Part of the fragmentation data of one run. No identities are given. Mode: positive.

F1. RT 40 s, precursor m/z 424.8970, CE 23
m/z (Th) | abundance
150.116 | 887
152.107 | 905
156.162 | 875
162.000 | 1000
170.011 | 855
362.295 | 901
365.877 | 859
376.235 | 935

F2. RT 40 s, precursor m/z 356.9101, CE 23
m/z (Th) | abundance
153.985 | 989
176.957 | 1000
226.175 | 828

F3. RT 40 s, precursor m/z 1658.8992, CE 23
m/z (Th) | abundance
201.187 | 829
215.508 | 783
239.880 | 771
242.291 | 807
268.193 | 860
278.635 | 827
321.349 | 873
1315.528 | 976
1420.126 | 1000

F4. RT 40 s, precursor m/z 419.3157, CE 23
m/z (Th) | abundance
95.041 | 969
109.013 | 918
226.040 | 841
303.368 | 1000
330.741 | 832

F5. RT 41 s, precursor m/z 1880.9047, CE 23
m/z (Th) | abundance
182.690 | 761
219.759 | 759
246.113 | 905
325.111 | 757
460.398 | 791
703.820 | 994
713.435 | 816
847.198 | 834
1139.034 | 1000
1318.606 | 899

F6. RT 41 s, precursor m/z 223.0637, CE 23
m/z (Th) | abundance
136.958 | 137
174.215 | 139
183.152 | 142
223.064 | 1000

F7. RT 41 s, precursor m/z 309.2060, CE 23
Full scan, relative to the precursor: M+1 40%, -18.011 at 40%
m/z (Th) | abundance
51.999 | 959
122.079 | 998
193.922 | 904
221.166 | 1000

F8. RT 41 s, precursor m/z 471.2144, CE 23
m/z (Th) | abundance
64.911 | 241
329.885 | 243
344.309 | 265
436.773 | 245
471.217 | 1000

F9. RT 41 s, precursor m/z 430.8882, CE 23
m/z (Th) | abundance
51.059 | 666
78.994 | 639
104.133 | 686
361.026 | 1000
372.725 | 682

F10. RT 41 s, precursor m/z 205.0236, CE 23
m/z (Th) | abundance
88.978 | 191
102.004 | 85
179.902 | 93
205.023 | 1000

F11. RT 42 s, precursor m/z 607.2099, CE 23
m/z (Th) | abundance
73.117 | 884
121.615 | 929
148.067 | 1000
171.450 | 914

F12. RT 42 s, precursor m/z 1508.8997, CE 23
m/z (Th) | abundance
167.893 | 856
168.111 | 920
188.324 | 837
223.383 | 760
558.750 | 870
598.519 | 868
655.061 | 908
883.795 | 1000

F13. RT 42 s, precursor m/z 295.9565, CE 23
m/z (Th) | abundance
50.284 | 623
64.816 | 599
80.710 | 454
88.978 | 502
95.211 | 446
105.704 | 594
109.250 | 478
140.023 | 477
174.578 | 499
202.066 | 1000

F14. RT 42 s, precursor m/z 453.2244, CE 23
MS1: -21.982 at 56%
m/z (Th) | abundance
57.901 | 428
62.046 | 375
172.096 | 339
172.150 | 369
225.783 | 368
363.790 | 673
366.329 | 377
408.789 | 492
426.797 | 490
453.223 | 1000

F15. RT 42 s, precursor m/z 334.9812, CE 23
m/z (Th) | abundance
82.988 | 504
133.011 | 555
157.148 | 515
171.890 | 487
205.024 | 1000
213.937 | 489
255.195 | 513
276.021 | 578
295.775 | 573
303.265 | 485

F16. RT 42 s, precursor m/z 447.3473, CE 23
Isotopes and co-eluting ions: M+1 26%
m/z (Th) | abundance
65.970 | 566
105.016 | 492
121.936 | 465
202.066 | 1000
228.940 | 645
229.738 | 575
429.147 | 533

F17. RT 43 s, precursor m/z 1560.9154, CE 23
m/z (Th) | abundance
169.787 | 639
191.709 | 716
197.777 | 740
319.727 | 662
351.801 | 727
387.556 | 716
486.295 | 808
533.484 | 733
1185.664 | 1000

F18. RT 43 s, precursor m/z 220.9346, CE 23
m/z (Th) | abundance
90.977 | 1000
161.097 | 228
194.216 | 183

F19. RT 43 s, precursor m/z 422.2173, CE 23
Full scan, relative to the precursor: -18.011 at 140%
m/z (Th) | abundance
53.064 | 1000
57.987 | 811
76.906 | 773
103.977 | 729
116.859 | 776
238.259 | 886
292.679 | 961
420.046 | 880

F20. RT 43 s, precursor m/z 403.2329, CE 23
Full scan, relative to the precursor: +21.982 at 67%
m/z (Th) | abundance
87.870 | 767
204.949 | 686
205.023 | 729
334.980 | 1000

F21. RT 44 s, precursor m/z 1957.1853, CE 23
m/z (Th) | abundance
185.676 | 743
187.371 | 772
278.049 | 801
279.783 | 738
310.279 | 1000
340.850 | 838
393.560 | 810
468.763 | 960
492.690 | 791
1317.061 | 853

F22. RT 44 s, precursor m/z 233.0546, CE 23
m/z (Th) | abundance
88.978 | 151
106.049 | 158
233.055 | 1000

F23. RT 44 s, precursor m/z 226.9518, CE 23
m/z (Th) | abundance
52.027 | 491
52.029 | 556
89.025 | 560
90.976 | 582
202.066 | 1000
211.768 | 596

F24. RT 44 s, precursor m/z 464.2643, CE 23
m/z (Th) | abundance
79.894 | 928
325.812 | 969
392.029 | 900
397.005 | 879
406.196 | 1000

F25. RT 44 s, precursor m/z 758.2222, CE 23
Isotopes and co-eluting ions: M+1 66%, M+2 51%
m/z (Th) | abundance
167.056 | 111
221.084 | 146
239.095 | 185
281.051 | 333
299.062 | 1000
355.070 | 410
359.028 | 336
415.037 | 426
429.088 | 579
503.108 | 561

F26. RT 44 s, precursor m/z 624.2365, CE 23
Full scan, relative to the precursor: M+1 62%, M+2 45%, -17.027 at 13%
m/z (Th) | abundance
82.017 | 701
88.978 | 764
125.061 | 748
139.863 | 630
295.103 | 1000
298.143 | 711
334.774 | 721
389.418 | 629
424.663 | 719

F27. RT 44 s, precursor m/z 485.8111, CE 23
m/z (Th) | abundance
83.104 | 1000
115.866 | 925
129.072 | 896
461.082 | 853

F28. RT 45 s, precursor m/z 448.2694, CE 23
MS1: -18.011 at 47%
m/z (Th) | abundance
93.326 | 837
94.588 | 794
98.454 | 811
123.311 | 804
123.705 | 828
148.446 | 781
167.361 | 873
170.258 | 791
331.152 | 827
394.920 | 1000

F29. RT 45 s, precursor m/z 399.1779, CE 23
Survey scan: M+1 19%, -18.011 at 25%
m/z (Th) | abundance
90.940 | 24
111.858 | 24
195.113 | 23
202.066 | 42
241.039 | 25
242.930 | 34
312.729 | 23
385.280 | 25
399.178 | 1000

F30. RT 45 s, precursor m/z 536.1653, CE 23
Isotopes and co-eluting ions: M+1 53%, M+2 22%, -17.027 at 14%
m/z (Th) | abundance
147.066 | 199
239.885 | 215
281.051 | 436
293.779 | 197
299.061 | 1000
345.889 | 239
406.092 | 199
415.037 | 239
474.129 | 222
503.107 | 438

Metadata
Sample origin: Homo sapiens
Acquired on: Thermo Orbitrap Exploris 240
Study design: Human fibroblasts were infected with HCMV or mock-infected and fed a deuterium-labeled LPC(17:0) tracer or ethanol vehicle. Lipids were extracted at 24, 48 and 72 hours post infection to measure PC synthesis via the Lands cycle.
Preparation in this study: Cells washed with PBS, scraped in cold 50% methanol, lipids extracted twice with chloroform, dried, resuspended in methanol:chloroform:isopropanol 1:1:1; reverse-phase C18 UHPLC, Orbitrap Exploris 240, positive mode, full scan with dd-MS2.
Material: cultured fibroblast cells
Strain: HFF-hTERT fibroblasts
Time: 72 hours post infection
Treatment: HCMV infection (TB40/E-GFP)
Project: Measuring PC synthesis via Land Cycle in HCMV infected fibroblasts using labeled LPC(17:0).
